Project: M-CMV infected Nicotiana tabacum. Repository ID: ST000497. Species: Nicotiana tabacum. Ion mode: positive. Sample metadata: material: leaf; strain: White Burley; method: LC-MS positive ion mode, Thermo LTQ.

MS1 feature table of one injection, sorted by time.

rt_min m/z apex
6.25 681.8 1.5e4
6.25 866.4 1.3e4
6.25 714.6 1.2e4
6.25 664.7 1.2e4
6.26 768.4 4.3e4
6.26 769.6 4.2e4
6.26 764.5 4.1e4
6.26 192.1 2.0e4
6.26 756.7 1.6e4
6.26 759.6 1.6e4
6.26 936.7 1.5e4
6.26 892.5 1.4e4
6.26 763.8 1.4e4
6.26 808.1 1.3e4
6.26 991.6 1.1e4
6.26 853.7 4.2e4
6.26 766.2 4.0e4
6.26 874.7 3.9e4
6.26 878.0 3.4e4
6.26 636.5 3.1e4
6.26 871.8 2.9e4
6.26 872.7 2.8e4
6.26 876.7 2.6e4
6.26 811.6 2.5e4
6.26 903.1 2.5e4
6.26 908.7 2.4e4
6.26 160.3 2.3e4
6.26 930.9 1.8e4
6.26 639.7 1.8e4
6.26 705.8 1.5e4
6.26 891.7 1.5e4
6.26 922.8 1.4e4
6.26 964.1 1.4e4
6.26 870.6 1.1e4
6.27 887.7 3.5e4
6.27 640.5 2.7e4
6.27 659.8 2.7e4
6.27 780.6 2.5e4
6.27 638.6 2.5e4
6.27 641.6 1.9e4
